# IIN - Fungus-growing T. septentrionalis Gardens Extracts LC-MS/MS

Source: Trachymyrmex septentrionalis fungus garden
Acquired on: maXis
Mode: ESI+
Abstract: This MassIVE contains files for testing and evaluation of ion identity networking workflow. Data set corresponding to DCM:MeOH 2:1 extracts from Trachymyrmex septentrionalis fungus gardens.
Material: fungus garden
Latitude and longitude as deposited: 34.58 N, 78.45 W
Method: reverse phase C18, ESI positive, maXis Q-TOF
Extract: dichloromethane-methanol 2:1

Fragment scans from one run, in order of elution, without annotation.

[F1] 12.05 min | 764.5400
164.0054 : 55
176.9876 : 59
258.0682 : 65
327.0637 : 78
441.3384 : 57
452.2147 : 63
453.0559 : 54
453.0893 : 63
453.2103 : 263
453.8052 : 55
454.2104 : 74
455.1976 : 70
456.2147 : 64
573.4912 : 57
579.3506 : 253
580.3431 : 94
580.3749 : 124
581.3664 : 52
605.4654 : 57
705.1768 : 86
705.4927 : 772
706.2427 : 54
706.4944 : 284
707.4879 : 211
717.4990 : 55
725.3110 : 67
726.6744 : 52
727.1689 : 93
727.2312 : 52
727.2844 : 84
727.3633 : 64
727.4728 : 999
728.2006 : 59
728.4869 : 151
760.4431 : 62
762.3091 : 56

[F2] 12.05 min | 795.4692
120.9696 : 82
196.0926 : 70
198.9733 : 53
203.1274 : 51
205.0020 : 47
231.0035 : 58
244.1404 : 61
251.1506 : 67
261.9278 : 69
262.1404 : 61
305.1067 : 54
384.1528 : 75
444.9757 : 61
449.1979 : 70
459.0099 : 68
492.3529 : 46
561.0385 : 44
619.5302 : 53
647.0396 : 87
655.3629 : 43
660.9822 : 65
666.1779 : 40
713.1783 : 47
727.4841 : 999
728.4896 : 418
728.5414 : 74
729.5076 : 118
731.6499 : 44
736.5353 : 46
765.4418 : 50
791.4835 : 49
791.6428 : 40
792.6210 : 43
793.4957 : 64
793.5230 : 115
793.6677 : 50

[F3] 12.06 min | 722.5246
124.9358 : 168
142.9904 : 82
190.0500 : 101
216.9221 : 83
311.2127 : 86
327.0735 : 270
346.9430 : 114
391.1190 : 96
423.1822 : 88
453.2216 : 333
454.2189 : 137
455.2240 : 62
461.2045 : 63
467.2212 : 63
526.9337 : 92
552.3755 : 75
563.5220 : 105
565.3300 : 83
579.3487 : 683
580.3232 : 158
580.3794 : 183
603.5327 : 412
612.0554 : 73
614.5408 : 91
615.5246 : 167
625.5094 : 125
627.5193 : 105
660.0609 : 60
663.0007 : 75
667.0129 : 63
701.1729 : 83
705.4908 : 999
706.4316 : 95
706.5082 : 210
707.5267 : 142
720.7849 : 175

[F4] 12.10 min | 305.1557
218.1631 : 777
222.0449 : 555
227.1191 : 977
232.8750 : 644
253.0579 : 743
279.1579 : 877
287.0991 : 999
288.1007 : 433
303.1444 : 766

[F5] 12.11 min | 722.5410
145.9848 : 223
196.0981 : 218
271.0963 : 191
292.2858 : 157
314.2891 : 160
327.0352 : 236
327.0709 : 366
328.0705 : 162
343.0941 : 189
378.1904 : 172
401.2045 : 182
453.2126 : 653
466.2175 : 243
529.0231 : 145
530.9334 : 162
579.3427 : 594
579.4270 : 336
580.3669 : 506
581.4049 : 201
585.4750 : 172
591.4487 : 157
603.5173 : 160
617.5269 : 209
623.4551 : 165
625.2653 : 135
625.5057 : 174
700.4713 : 189
705.4924 : 999
705.5191 : 970
705.5819 : 309
706.0183 : 150
706.5172 : 572
707.5094 : 160
707.5567 : 160
719.4054 : 172
719.4688 : 331

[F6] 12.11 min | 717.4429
124.9363 : 148
137.1006 : 185
194.9767 : 154
195.0007 : 102
225.2025 : 120
226.9444 : 205
231.1956 : 171
261.1124 : 158
413.1985 : 95
433.2420 : 118
437.1898 : 148
453.1892 : 152
454.2033 : 179
461.1812 : 142
461.2100 : 142
462.1453 : 102
465.3466 : 87
466.1963 : 102
472.1837 : 128
478.2098 : 146
558.4915 : 91
575.5201 : 144
576.4957 : 95
577.4713 : 93
578.5482 : 142
579.4321 : 126
599.5114 : 95
603.4924 : 128
603.5398 : 87
647.0449 : 120
650.1424 : 102
669.4545 : 122
705.5208 : 95
714.3646 : 99
715.6099 : 140
717.4507 : 999

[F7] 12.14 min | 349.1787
201.0195 : 27
203.1463 : 46
307.0935 : 73
313.0421 : 58
331.1103 : 55
343.1777 : 47
347.1055 : 59
349.1815 : 999

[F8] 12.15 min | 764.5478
164.0211 : 129
184.8886 : 111
186.0828 : 138
195.0123 : 194
198.9731 : 157
213.7643 : 102
266.9502 : 119
327.0967 : 120
341.0211 : 102
383.1046 : 107
419.0908 : 129
453.2241 : 594
454.2128 : 199
455.2899 : 123
481.1516 : 102
496.2110 : 125
523.4668 : 111
574.4929 : 138
579.3562 : 805
579.5830 : 108
580.3484 : 250
581.3062 : 116
595.4292 : 136
705.3455 : 348
705.4933 : 999
706.4211 : 114
706.4935 : 744
706.7646 : 119
707.5063 : 293
708.4407 : 450
720.4176 : 135
727.4718 : 904
727.5316 : 433
728.4924 : 221
728.5266 : 163
762.4925 : 102

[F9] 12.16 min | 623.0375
208.9708 : 74
245.9434 : 58
268.9219 : 51
291.9534 : 72
292.9267 : 51
311.9620 : 69
331.9223 : 112
331.9598 : 171
351.9404 : 82
354.9681 : 50
373.9682 : 55
391.9818 : 74
393.9170 : 51
393.9776 : 223
394.0280 : 51
394.9821 : 58
413.9597 : 77
414.9538 : 50
415.9765 : 112
455.9211 : 58
455.9558 : 109
455.9887 : 134
456.0205 : 69
457.9909 : 51
475.9593 : 79
475.9977 : 160
477.9137 : 54
478.0082 : 368
479.0081 : 59
540.0184 : 999
541.0120 : 133
541.0489 : 53
542.0325 : 79
558.0369 : 256
559.0255 : 103
621.4495 : 55

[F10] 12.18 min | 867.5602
108.0411 : 42
125.0719 : 44
126.0536 : 222
138.0539 : 72
142.0244 : 236
150.0470 : 55
151.0832 : 172
163.1170 : 45
166.0287 : 132
168.0651 : 999
169.0689 : 139
184.0369 : 474
184.0751 : 62
186.0603 : 43
193.0945 : 226
194.0864 : 46
206.0157 : 140
206.0358 : 69
231.0491 : 101
232.0387 : 73
248.0294 : 338
249.0604 : 333
250.0687 : 56
266.0487 : 410
273.0652 : 205
283.0199 : 170
284.0524 : 395
286.0583 : 48
291.0754 : 491
309.0831 : 267
310.1048 : 42
327.0978 : 418
328.1031 : 62

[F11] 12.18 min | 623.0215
103.9870 : 68
125.9925 : 58
146.0031 : 106
168.0583 : 67
186.9777 : 67
197.9555 : 71
206.9677 : 94
268.9813 : 73
269.9279 : 82
287.9265 : 60
288.9450 : 69
289.9403 : 100
331.9435 : 150
351.9650 : 148
354.0359 : 71
373.9439 : 80
391.9753 : 75
393.9537 : 86
393.9861 : 152
395.9333 : 67
411.9998 : 58
413.9760 : 64
415.9720 : 123
416.0194 : 61
456.0054 : 175
457.9993 : 232
475.9963 : 386
476.9779 : 74
477.9710 : 386
478.9579 : 88
540.0123 : 999
541.0009 : 77
541.0287 : 101
558.0199 : 356
559.0134 : 131
621.3574 : 84

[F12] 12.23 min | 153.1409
96.0804 : 614
98.0814 : 451
108.0633 : 263
109.0339 : 355
109.0770 : 999
111.0882 : 618
123.0795 : 333
125.1075 : 539
136.1182 : 395
137.1068 : 539

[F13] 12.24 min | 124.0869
107.0605 : 83
108.0618 : 140
110.0870 : 74
124.0893 : 999

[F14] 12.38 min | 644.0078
147.8533 : 62
148.8283 : 68
204.9719 : 147
222.9116 : 104
229.8864 : 101
237.9660 : 106
240.8252 : 132
242.9374 : 98
260.8354 : 76
265.2541 : 97
270.2673 : 149
295.9146 : 89
324.2328 : 74
335.7925 : 77
340.7958 : 76
354.7821 : 98
360.9924 : 48
419.7542 : 120
430.9001 : 134
461.4893 : 113
462.7408 : 134
465.2044 : 146
504.1339 : 110
507.0065 : 101
532.5912 : 122
534.7570 : 52
557.8242 : 97
561.6124 : 117
579.0169 : 74
611.6007 : 40
621.9453 : 59
641.6342 : 49
644.0106 : 999

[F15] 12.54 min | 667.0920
540.0033 : 47
621.9581 : 183
622.0476 : 999
623.0538 : 126

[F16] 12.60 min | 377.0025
115.9598 : 999
116.9621 : 212
133.9708 : 152
141.9480 : 175
156.8830 : 150
159.9647 : 145
192.9109 : 185
199.0290 : 152
206.9269 : 191
209.1129 : 145
220.8992 : 123
224.0506 : 137
225.8694 : 166
228.8069 : 137
228.8694 : 122
229.9247 : 212
230.9013 : 168
231.8362 : 189
239.8259 : 164
239.9215 : 170
246.8634 : 301
246.9196 : 197
250.9342 : 116
264.8768 : 160
272.7516 : 147
295.9528 : 145
298.9694 : 149
308.3340 : 218
323.8281 : 150
327.9609 : 120
328.9839 : 181
333.9393 : 141
336.9489 : 160
350.0067 : 129
358.9659 : 179
368.8177 : 149

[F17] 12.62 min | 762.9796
152.0417 : 104
184.0919 : 70
220.9052 : 99
290.8491 : 76
300.0652 : 67
333.0935 : 70
334.9659 : 90
382.9079 : 69
416.9496 : 90
435.9829 : 70
477.9865 : 71
518.0046 : 110
540.0059 : 390
541.0474 : 82
552.3152 : 69
553.6552 : 82
582.0175 : 78
591.9249 : 68
602.0216 : 407
603.0240 : 186
622.0441 : 139
629.5947 : 95
629.9178 : 77
632.3597 : 74
675.9636 : 225
677.9633 : 999
678.9691 : 263
695.9682 : 509
696.9690 : 121
706.9984 : 75
719.9710 : 107
721.9531 : 400
722.0073 : 113
722.9540 : 68
739.9650 : 349
740.9715 : 69

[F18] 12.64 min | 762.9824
159.9728 : 125
164.9917 : 120
190.8990 : 135
232.9123 : 106
286.9124 : 112
303.7481 : 122
313.8867 : 140
330.8158 : 116
422.8196 : 99
450.7956 : 108
471.1944 : 97
475.9507 : 126
477.6512 : 125
478.9811 : 99
502.0127 : 110
539.9674 : 201
540.0098 : 341
565.1029 : 129
587.7310 : 110
602.0164 : 757
602.0899 : 128
603.9668 : 103
619.9265 : 117
622.0334 : 134
626.4161 : 170
632.1049 : 154
657.9904 : 99
675.9747 : 131
677.9630 : 999
695.9753 : 561
697.0156 : 116
705.9908 : 195
713.8337 : 108
721.9484 : 978
722.9713 : 196
739.9579 : 429

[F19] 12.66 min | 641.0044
230.8957 : 295
232.9227 : 312
243.9300 : 184
244.9056 : 128
248.8986 : 320
249.9096 : 209
283.0945 : 179
303.8310 : 273
311.2035 : 179
318.7946 : 320
323.9102 : 278
360.8466 : 286
370.2112 : 205
390.9625 : 166
393.1311 : 380
425.9830 : 260
438.7526 : 269
469.3339 : 239
471.1969 : 205
472.1882 : 329
510.7486 : 316
516.7442 : 218
530.7796 : 226
539.7621 : 329
542.7048 : 269
546.8413 : 303
553.6478 : 201
583.9464 : 256
589.5034 : 423
596.7297 : 243
602.0273 : 999
603.0546 : 410
603.6799 : 341
630.9880 : 248
641.0040 : 359

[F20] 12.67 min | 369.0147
149.9873 : 548
188.9276 : 583
195.8747 : 601
199.9724 : 831
246.9324 : 813
252.8507 : 990
270.9365 : 557
279.9779 : 813
283.0593 : 566
284.8446 : 760
288.8764 : 530
297.9789 : 999
300.9920 : 804
319.9988 : 521
323.2256 : 849
328.9939 : 601
341.8512 : 521
349.7921 : 566

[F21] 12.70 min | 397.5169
113.9505 : 142
113.9749 : 78
115.9545 : 999
116.9573 : 84
129.9599 : 72
133.9660 : 354
157.9589 : 114
162.9993 : 59
167.8672 : 63
202.0854 : 75
207.9102 : 58
218.8550 : 60
254.9242 : 71
267.9473 : 80
295.9312 : 73
295.9550 : 73
298.9320 : 82
298.9692 : 60
308.9600 : 70
315.9954 : 66
347.9698 : 66
370.9295 : 83
380.9761 : 62

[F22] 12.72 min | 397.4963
115.9563 : 999
117.9555 : 67
132.9794 : 72
133.9662 : 415
174.9893 : 64
175.9842 : 70
186.9328 : 72
247.9304 : 79
266.9304 : 67
268.3350 : 80
276.8457 : 61
277.9393 : 97
277.9611 : 150
286.9642 : 66
295.9866 : 78
297.7892 : 69
298.9689 : 72
307.9746 : 74
310.7695 : 64
314.8484 : 62
317.9712 : 87
327.9848 : 97
332.9510 : 62
337.9829 : 72
346.9772 : 147
357.1980 : 76
371.9632 : 76
373.9588 : 87
393.9533 : 71
394.9520 : 111

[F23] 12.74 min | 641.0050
96.8947 : 97
178.8481 : 77
222.9033 : 73
230.8912 : 172
260.8882 : 148
308.9853 : 155
330.8724 : 163
336.8975 : 102
342.8141 : 127
449.1011 : 64
454.8227 : 98
455.9928 : 132
464.8842 : 116
500.8084 : 102
532.6387 : 75
539.9801 : 73
540.5868 : 136
541.7999 : 48
552.0024 : 61
581.9995 : 93
584.0072 : 48
585.5059 : 118
602.0172 : 999
603.0287 : 118
603.0676 : 120
603.1526 : 57
623.0259 : 111
636.2961 : 73
640.9970 : 261

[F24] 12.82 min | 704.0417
186.9588 : 143
201.8164 : 85
220.8645 : 69
337.8609 : 107
401.0704 : 91
469.9899 : 49
493.1691 : 103
517.0977 : 94
542.7335 : 70
548.9085 : 139
561.9971 : 76
562.8770 : 46
568.5756 : 121
582.0064 : 140
593.8928 : 140
602.0099 : 69
617.6776 : 83
622.0142 : 113
623.0474 : 92
637.1982 : 73
644.0114 : 999
644.1187 : 101
644.9760 : 100
646.0045 : 82
648.7612 : 73
696.9545 : 89
701.7045 : 94

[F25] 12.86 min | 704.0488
120.9804 : 189
126.9678 : 153
297.9753 : 184
457.9789 : 72
470.7358 : 110
480.7785 : 165
580.5388 : 69
582.0196 : 93
591.7296 : 50
602.0329 : 299
610.7734 : 141
615.1493 : 91
619.9501 : 64
622.0139 : 169
623.0472 : 88
644.0172 : 999
645.0079 : 112
656.7140 : 83
659.9269 : 97
670.6420 : 64
695.0061 : 145

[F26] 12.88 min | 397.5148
113.9609 : 181
113.9813 : 113
115.9593 : 999
117.9804 : 103
130.0478 : 106
133.9666 : 411
134.9689 : 119
246.9175 : 143
247.9316 : 154
249.0008 : 125
249.9601 : 128
267.9496 : 98
277.9688 : 145
298.9724 : 252
304.2914 : 114
308.1201 : 139
309.9503 : 98
311.9421 : 109
316.9702 : 129
317.9924 : 237
318.9765 : 263
327.9891 : 232
328.9832 : 127
346.9767 : 104
347.9965 : 112
348.9823 : 149
366.0085 : 110
373.9629 : 173

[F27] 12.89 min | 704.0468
287.0952 : 76
306.8208 : 108
320.8554 : 82
329.0099 : 113
350.8996 : 88
422.7773 : 103
433.1460 : 65
456.0064 : 99
460.6695 : 133
462.8062 : 54
498.1468 : 108
503.9034 : 65
517.9950 : 110
537.9864 : 66
540.6492 : 96
555.9608 : 94
580.9922 : 70
582.0199 : 80
602.0314 : 224
622.0282 : 249
623.0089 : 80
623.0488 : 57
628.9778 : 102
641.2502 : 108
644.0122 : 999
645.0212 : 157
647.0891 : 91
679.9804 : 103

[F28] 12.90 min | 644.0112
278.7657 : 86
306.9401 : 52
321.0068 : 136
351.9190 : 71
370.8430 : 102
396.8499 : 73
401.0080 : 62
420.8770 : 75
444.9440 : 57
448.9299 : 56
455.9906 : 117
458.9525 : 99
493.4375 : 67
497.4396 : 98
517.9976 : 140
518.2834 : 38
519.0089 : 62
539.1374 : 67
540.0132 : 38
557.9329 : 86
562.0090 : 66
562.1084 : 61
563.0294 : 138
564.0217 : 56
575.1726 : 123
582.0345 : 95
601.9517 : 82
602.0320 : 385
603.0139 : 35
604.0115 : 66
622.0327 : 54
622.1349 : 80
623.0248 : 70
637.9614 : 141
641.0254 : 99
644.0129 : 999

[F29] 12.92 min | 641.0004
355.0624 : 74
370.0175 : 85
415.9795 : 88
451.0985 : 94
507.7828 : 119
508.7725 : 140
540.0155 : 95
549.6893 : 74
582.0082 : 238
583.0139 : 99
583.5776 : 82
596.3272 : 99
601.9230 : 62
602.0248 : 999
602.0992 : 122
603.0185 : 109
606.5178 : 47
620.9525 : 78
621.9240 : 89
622.0480 : 152
637.9870 : 97

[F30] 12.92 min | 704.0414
222.8952 : 77
230.0684 : 119
239.1544 : 119
390.7096 : 59
399.7857 : 62
432.7781 : 100
459.1167 : 59
513.1164 : 106
533.6296 : 128
533.7266 : 51
539.9991 : 132
543.7393 : 44
552.9110 : 74
563.2871 : 66
580.7340 : 118
582.0134 : 54
599.7750 : 99
602.0165 : 327
606.1840 : 77
622.0466 : 159
635.5784 : 53
644.0075 : 999
644.8549 : 68
645.0090 : 177
677.9988 : 104
685.9619 : 59
698.9796 : 119
700.5079 : 84

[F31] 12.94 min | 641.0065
294.9962 : 103
310.9977 : 115
353.9653 : 81
395.9029 : 91
397.8029 : 129
428.7277 : 71
452.9260 : 89
458.7549 : 106
518.0059 : 106
522.6842 : 51
528.6005 : 147
529.7522 : 49
539.9751 : 84
543.1747 : 87
549.7895 : 69
602.0214 : 999
603.0279 : 259
603.9717 : 84
604.8047 : 49
622.0232 : 127

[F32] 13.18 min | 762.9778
140.9118 : 121
358.0409 : 112
360.8998 : 187
435.0637 : 119
436.0145 : 122
455.9794 : 107
456.0012 : 134
521.0143 : 119
536.1137 : 121
539.8861 : 111
540.0017 : 226
540.0309 : 225
547.9035 : 147
601.9769 : 127
602.0427 : 157
603.0035 : 182
613.9232 : 111
622.0123 : 134
655.9676 : 152
675.9089 : 160
676.9854 : 117
677.8804 : 208
677.9561 : 999
677.9977 : 624
678.9703 : 201
679.9373 : 140
682.9711 : 112
695.9620 : 339
696.0003 : 461
697.0609 : 125
706.9908 : 135
721.9297 : 362
721.9769 : 239
722.9399 : 319
739.9398 : 471
740.9541 : 137

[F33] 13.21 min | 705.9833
112.9829 : 193
327.9592 : 238
350.8491 : 130
354.1887 : 143
430.8332 : 91
445.1919 : 122
450.9815 : 54
455.9873 : 120
478.0009 : 112
498.8247 : 64
504.0259 : 137
508.1240 : 116
516.3465 : 81
518.0278 : 102
538.0410 : 52
583.0151 : 130
591.5712 : 137
593.1429 : 97
602.0396 : 499
603.0211 : 153
603.0571 : 99
622.0220 : 172
641.5002 : 162
644.0133 : 999
644.0978 : 64
645.0130 : 81
659.9382 : 104
661.9706 : 120
679.9905 : 99
687.8845 : 91
690.9721 : 112
705.9835 : 547

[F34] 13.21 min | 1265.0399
151.1572 : 135
247.8726 : 94
265.1537 : 102
284.8069 : 87
497.7197 : 50
527.2130 : 81
560.7122 : 82
561.6472 : 57
587.6761 : 74
609.9592 : 48
622.0521 : 200
623.0605 : 50
643.8839 : 98
644.0162 : 999
644.2659 : 91
645.0069 : 89
709.5661 : 65
847.7073 : 92
990.5881 : 53
1056.3080 : 82
1095.3927 : 65
1175.0767 : 82
1190.8702 : 64

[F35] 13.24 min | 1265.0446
356.0739 : 148
357.0570 : 83
472.6740 : 136
525.6787 : 77
621.9880 : 73
643.9468 : 130
644.0034 : 999
644.1492 : 83
645.0167 : 145
645.1684 : 65
660.6108 : 62
711.9261 : 80
723.9216 : 52
729.9504 : 92
929.8036 : 92
937.4523 : 114
993.3398 : 94
1149.6030 : 65
1221.7983 : 46

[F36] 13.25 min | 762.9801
246.2700 : 80
246.9242 : 66
333.3718 : 101
337.8670 : 77
352.9142 : 81
355.9688 : 72
371.9689 : 68
377.0111 : 87
439.9875 : 78
464.8863 : 68
501.9926 : 58
510.3078 : 92
519.9885 : 96
520.9845 : 63
522.0114 : 101
525.9421 : 88
540.0045 : 70
541.0084 : 85
584.0439 : 101
591.9208 : 64
602.0233 : 292
604.0453 : 58
622.0052 : 73
635.9434 : 80
677.8561 : 63
677.9619 : 999
678.9753 : 144
693.9773 : 88
695.8810 : 59
695.9797 : 373
696.9847 : 126
697.9830 : 68
705.9965 : 117
721.9518 : 287
722.9741 : 76
739.9703 : 316

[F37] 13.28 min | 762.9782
140.0584 : 62
190.8223 : 63
247.9391 : 139
268.9169 : 91
384.8073 : 68
405.8751 : 86
455.9764 : 67
478.0308 : 68
500.0040 : 76
520.0173 : 96
540.0098 : 439
541.0165 : 95
582.0053 : 97
582.6637 : 61
602.0331 : 418
602.9748 : 75
604.7145 : 96
607.6694 : 68
622.0131 : 89
657.9654 : 113
673.9403 : 105
675.9558 : 120
677.9647 : 775
678.9645 : 144
685.6875 : 95
693.9955 : 71
694.9704 : 91
695.9703 : 590
702.9727 : 61
721.9501 : 999
722.2304 : 95
722.9203 : 67
723.9606 : 80
737.9626 : 87
739.9644 : 465
740.9818 : 82

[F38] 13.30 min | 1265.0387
225.9784 : 100
437.7419 : 96
441.8839 : 62
493.8678 : 52
613.8704 : 119
622.0268 : 65
633.7428 : 53
641.5300 : 62
644.0047 : 999
644.1105 : 46
644.1578 : 73
645.0098 : 67
645.0425 : 92
646.0157 : 130
713.9131 : 99
808.6343 : 41
907.3413 : 117
1044.2734 : 60
1128.6907 : 80
1144.2715 : 56
1179.6912 : 65
1195.3967 : 56

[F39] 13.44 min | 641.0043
297.9919 : 221
434.1057 : 185
438.0249 : 95
477.9869 : 146
513.7435 : 230
518.0419 : 119
520.0411 : 146
539.9987 : 802
581.9370 : 146
582.0342 : 194
582.9846 : 164
599.9565 : 98
602.0283 : 999
603.0326 : 113

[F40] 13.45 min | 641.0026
254.9306 : 125
257.1884 : 145
259.8280 : 58
294.0361 : 84
360.9224 : 145
486.0227 : 64
491.0656 : 72
494.3611 : 52
502.0248 : 129
512.6874 : 135
547.6912 : 119
582.0342 : 149
602.0064 : 999
602.7858 : 62
603.0490 : 147
631.0208 : 129
637.9630 : 117
